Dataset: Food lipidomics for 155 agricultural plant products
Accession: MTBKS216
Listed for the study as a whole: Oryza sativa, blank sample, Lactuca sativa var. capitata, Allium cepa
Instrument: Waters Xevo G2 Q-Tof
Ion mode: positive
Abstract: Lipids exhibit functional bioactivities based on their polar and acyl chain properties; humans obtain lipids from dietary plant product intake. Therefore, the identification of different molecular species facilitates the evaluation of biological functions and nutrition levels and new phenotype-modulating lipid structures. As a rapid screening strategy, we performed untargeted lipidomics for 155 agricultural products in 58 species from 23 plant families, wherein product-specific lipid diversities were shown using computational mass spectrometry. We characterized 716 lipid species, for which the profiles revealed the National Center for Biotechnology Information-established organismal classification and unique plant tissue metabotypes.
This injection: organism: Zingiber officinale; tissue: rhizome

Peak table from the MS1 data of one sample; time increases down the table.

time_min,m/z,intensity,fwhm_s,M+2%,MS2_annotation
1.35,389.211,2.3e3,10,-,
1.42,551.343,2.7e3,17,-,
1.42,464.278,2.4e3,19,-,
1.45,303.195,4.3e4,38,6,
1.48,349.237,1.5e4,54,-,
1.48,426.284,1.2e4,9,-,
1.50,377.267,5.3e3,9,-,
1.50,318.302,2.2e3,5,-,
1.50,367.268,2.0e3,21,-,
1.53,359.258,1.1e4,11,-,
1.56,263.201,3.8e4,6,-,
1.56,340.249,1.0e4,8,-,
1.56,305.210,7.5e3,17,-,
1.56,347.261,6.1e3,8,-,
1.60,696.418,2.0e3,8,-,
1.63,570.379,2.6e4,7,-,
1.63,425.268,1.6e4,9,-,
1.63,163.077,9.1e3,11,-,
1.63,432.252,2.2e3,16,-,
1.67,410.290,4.5e4,9,5,C23H40NO5+
1.67,137.061,2.1e4,10,-,
1.67,393.264,1.1e4,9,-,
1.67,303.233,7.0e3,11,-,
1.67,451.316,2.8e3,10,-,
1.67,283.209,2.6e3,12,-,
1.71,333.242,2.4e5,7,-,
1.71,520.339,1.4e4,15,-,LPC 18:2; C26H50NO7P [M+H]+
1.71,315.231,1.2e4,7,-,
1.71,415.247,5.8e3,7,-,
1.71,452.338,2.8e3,8,-,
1.74,319.190,6.3e4,7,-,C19H27O4+
1.74,191.180,2.3e3,11,-,
1.74,259.170,2.0e3,9,-,
1.76,403.283,3.5e3,7,-,
1.76,386.270,3.5e3,25,-,
1.76,652.383,2.8e3,11,-,
1.79,372.253,5.1e3,21,-,
1.79,344.259,4.1e3,9,-,
1.79,291.159,2.6e3,15,-,
1.82,570.378,6.1e4,7,7,
